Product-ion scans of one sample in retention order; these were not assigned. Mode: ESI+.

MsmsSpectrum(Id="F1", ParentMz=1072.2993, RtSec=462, ions=[
    (281.0516,2),
    (297.0878,1),
    (341.0110,2),
    (341.0249,2),
    (355.0681,12),
    (371.1029,12),
    (429.0836,10),
    (445.1222,9),
    (503.1056,5),
    (519.1399,1),
    (663.4672,2),
    (681.4742,1),
    (799.1589,1),
    (815.2164,2),
    (1021.2209,1),
    (1037.2261,2),
    (1037.2637,6),
    (1072.3030,100)
])

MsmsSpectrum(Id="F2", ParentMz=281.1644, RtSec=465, ions=[
    (93.0363,2),
    (121.0299,3),
    (122.0320,4),
    (123.0346,2),
    (149.0224,55),
    (150.0260,83),
    (151.0284,100),
    (205.0886,7),
    (206.0868,9),
    (207.0916,22),
    (281.1650,31)
])

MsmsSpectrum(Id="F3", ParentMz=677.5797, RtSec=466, ions=[
    (59.0627,20),
    (579.5231,5),
    (579.5521,2),
    (617.1591,6),
    (617.1941,6),
    (675.4168,1),
    (677.5779,100)
])

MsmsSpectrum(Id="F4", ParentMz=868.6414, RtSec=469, ions=[
    (184.0731,12),
    (810.5959,100),
    (812.6098,8)
])

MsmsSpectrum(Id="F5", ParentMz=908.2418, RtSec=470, ions=[
    (184.0713,6),
    (223.0624,11),
    (266.9953,12),
    (281.0511,25),
    (297.0804,12),
    (299.0525,5),
    (341.0172,38),
    (355.0690,97),
    (371.0997,100),
    (429.0856,46),
    (445.1198,83),
    (503.1077,9),
    (519.1290,12),
    (521.1166,7),
    (593.1412,5),
    (849.6392,24),
    (850.6619,33)
])

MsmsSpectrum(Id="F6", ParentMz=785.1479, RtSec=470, ions=[
    (125.0043,4),
    (184.0727,100),
    (185.0723,9),
    (601.5131,4),
    (767.6555,4)
])

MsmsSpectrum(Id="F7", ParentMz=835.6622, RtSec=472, ions=[
    (652.5971,10),
    (776.5880,20),
    (832.9955,1),
    (835.6599,100)
])

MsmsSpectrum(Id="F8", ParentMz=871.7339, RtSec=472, ions=[
    (184.0722,13),
    (813.6785,100),
    (871.7278,22)
])

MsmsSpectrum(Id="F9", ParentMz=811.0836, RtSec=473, ions=[
    (184.0732,15),
    (264.2677,14),
    (612.6041,6),
    (626.5828,8),
    (627.5811,63),
    (630.6127,22),
    (750.5706,7),
    (751.5756,100),
    (752.5970,3),
    (792.6644,51),
    (793.6544,3)
])

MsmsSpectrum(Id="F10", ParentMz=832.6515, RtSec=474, ions=[
    (184.0730,4),
    (612.6119,1),
    (649.5156,4),
    (691.6029,1),
    (773.5049,4),
    (774.6362,28),
    (832.6562,100)
])

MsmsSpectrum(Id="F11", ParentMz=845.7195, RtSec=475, ions=[
    (184.0729,15),
    (787.5833,5),
    (787.6627,100),
    (845.7135,21)
])

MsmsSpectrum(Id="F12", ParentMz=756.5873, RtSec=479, ions=[
    (184.0733,3),
    (335.3387,1),
    (337.2713,21),
    (339.2930,1),
    (365.3045,1),
    (420.3228,13),
    (460.2777,2),
    (494.3582,1),
    (615.5651,9),
    (697.4813,1),
    (738.5812,1),
    (754.1579,1),
    (754.1957,1),
    (756.5787,100)
])

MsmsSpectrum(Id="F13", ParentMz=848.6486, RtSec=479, ions=[
    (184.0724,11),
    (789.5690,2),
    (790.6298,13),
    (848.6471,100)
])

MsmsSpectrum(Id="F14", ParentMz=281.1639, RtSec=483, ions=[
    (121.0277,4),
    (122.0328,4),
    (123.0349,5),
    (149.0219,59),
    (150.0259,85),
    (151.0274,100),
    (205.0823,5),
    (206.0852,8),
    (207.0906,19),
    (281.1655,22)
])

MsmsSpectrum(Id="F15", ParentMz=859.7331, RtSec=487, ions=[
    (184.0723,15),
    (801.6808,100),
    (859.7292,28)
])

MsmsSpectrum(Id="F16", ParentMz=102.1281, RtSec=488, ions=[
    (60.0471,100),
    (60.0829,14),
    (102.1271,53)
])

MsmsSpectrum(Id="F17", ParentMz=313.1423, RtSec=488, ions=[
    (91.0561,75),
    (149.0222,100),
    (205.0851,32),
    (296.2137,8),
    (313.1403,33)
])

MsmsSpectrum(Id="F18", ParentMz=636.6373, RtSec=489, ions=[
    (59.0624,13),
    (252.2645,4),
    (264.2684,21),
    (266.2792,2),
    (282.2737,5),
    (282.2892,3),
    (337.2675,16),
    (339.2871,14),
    (554.4526,5),
    (600.6035,3),
    (600.6144,4),
    (601.4913,5),
    (601.5184,17),
    (601.5959,4),
    (616.6509,4),
    (618.6100,49),
    (619.5264,3),
    (636.6301,100)
])

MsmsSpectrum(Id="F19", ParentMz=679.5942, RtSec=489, ions=[
    (59.0629,30),
    (60.0650,1),
    (380.2954,1),
    (381.2955,2),
    (382.3022,3),
    (578.5746,1),
    (603.5951,1),
    (603.6194,1),
    (620.6388,1),
    (621.5832,1),
    (662.4496,4),
    (679.6013,100)
])

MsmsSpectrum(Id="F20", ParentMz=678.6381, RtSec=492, ions=[
    (59.0632,9),
    (280.2667,3),
    (379.2859,4),
    (381.2968,6),
    (383.3118,3),
    (405.2958,3),
    (407.3135,6),
    (440.4116,3),
    (545.4424,2),
    (573.4702,4),
    (580.5359,4),
    (601.5154,5),
    (643.5281,3),
    (660.6343,5),
    (661.4308,3),
    (661.4575,4),
    (661.5292,3),
    (678.6451,100)
])

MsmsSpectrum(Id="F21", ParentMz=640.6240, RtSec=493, ions=[
    (264.2653,2),
    (265.2477,1),
    (282.2758,5),
    (300.2867,3),
    (318.2960,2),
    (339.2876,4),
    (340.2906,6),
    (340.3537,2),
    (341.2953,6),
    (342.3203,1),
    (604.5332,1),
    (604.5980,6),
    (605.5370,28),
    (622.6052,47),
    (623.5682,2),
    (638.5929,1),
    (640.6193,100)
])

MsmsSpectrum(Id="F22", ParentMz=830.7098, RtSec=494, ions=[
    (184.0735,11),
    (185.0740,2),
    (264.2658,2),
    (632.6307,5),
    (647.5001,2),
    (649.6314,3),
    (650.6403,15),
    (668.6540,25),
    (771.4939,5),
    (772.6071,3),
    (778.6160,1),
    (812.6824,20),
    (823.6735,4),
    (824.6495,2),
    (824.6809,2),
    (825.6736,3),
    (828.0443,2),
    (830.7060,100)
])

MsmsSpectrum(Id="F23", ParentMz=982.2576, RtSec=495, ions=[
    (223.0647,1),
    (266.9962,1),
    (281.0534,3),
    (297.0820,1),
    (341.0176,3),
    (355.0687,11),
    (371.1008,14),
    (415.0367,1),
    (429.0887,6),
    (445.1190,11),
    (503.0923,1),
    (503.1157,1),
    (519.1398,3),
    (595.1315,1),
    (824.6391,1),
    (982.2538,100)
])

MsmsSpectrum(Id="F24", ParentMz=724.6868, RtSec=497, ions=[
    (59.0628,7),
    (283.2784,1),
    (361.2716,3),
    (364.2571,2),
    (496.2612,3),
    (551.3187,1),
    (552.3221,3),
    (552.3459,1),
    (583.5052,2),
    (608.3914,6),
    (608.4198,2),
    (663.4465,3),
    (664.4489,30),
    (665.4461,2),
    (666.6270,3),
    (689.5201,2),
    (707.5203,2),
    (724.6857,100)
])

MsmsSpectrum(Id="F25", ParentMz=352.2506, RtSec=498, ions=[
    (74.0977,100),
    (86.0952,3),
    (279.0981,3),
    (352.2489,49)
])

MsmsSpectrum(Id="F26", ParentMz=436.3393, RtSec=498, ions=[
    (71.0866,4),
    (88.1095,2),
    (149.0222,61),
    (167.0320,17),
    (235.0938,2),
    (261.1431,3),
    (279.0486,4),
    (279.1673,4),
    (377.1237,7),
    (391.2783,77),
    (419.2996,8),
    (436.3392,100)
])

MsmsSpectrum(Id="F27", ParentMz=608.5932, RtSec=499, ions=[
    (224.2368,2),
    (236.2353,26),
    (250.2522,9),
    (254.2447,4),
    (264.2666,3),
    (560.5738,2),
    (572.5749,9),
    (590.5831,100),
    (608.5965,29)
])

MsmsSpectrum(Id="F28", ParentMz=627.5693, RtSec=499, ions=[
    (301.1457,5),
    (313.2709,7),
    (314.2648,3),
    (327.2873,10),
    (328.2935,11),
    (339.2832,5),
    (340.2905,8),
    (340.3156,2),
    (341.3206,10),
    (345.2871,3),
    (349.0563,3),
    (413.2524,6),
    (592.4839,3),
    (592.5381,100),
    (592.5829,4),
    (610.4935,3),
    (610.5433,6)
])

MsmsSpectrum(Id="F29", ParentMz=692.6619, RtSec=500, ions=[
    (59.0636,5),
    (301.1415,21),
    (302.1433,14),
    (413.2660,46),
    (414.2694,64),
    (616.6062,4),
    (634.5938,2),
    (675.5899,1),
    (692.6645,100)
])

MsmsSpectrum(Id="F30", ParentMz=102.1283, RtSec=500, ions=[
    (58.0686,3),
    (60.0469,100),
    (60.0830,25),
    (102.1271,75)
])

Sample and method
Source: Homo sapiens
Study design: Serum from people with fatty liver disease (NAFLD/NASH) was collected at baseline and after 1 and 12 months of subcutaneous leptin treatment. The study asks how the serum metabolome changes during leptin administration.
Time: baseline
Material: serum
Method: positive mode QTOF
Clinical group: fatty liver disease (NAFLD)
Treatment: subcutaneous leptin
Project: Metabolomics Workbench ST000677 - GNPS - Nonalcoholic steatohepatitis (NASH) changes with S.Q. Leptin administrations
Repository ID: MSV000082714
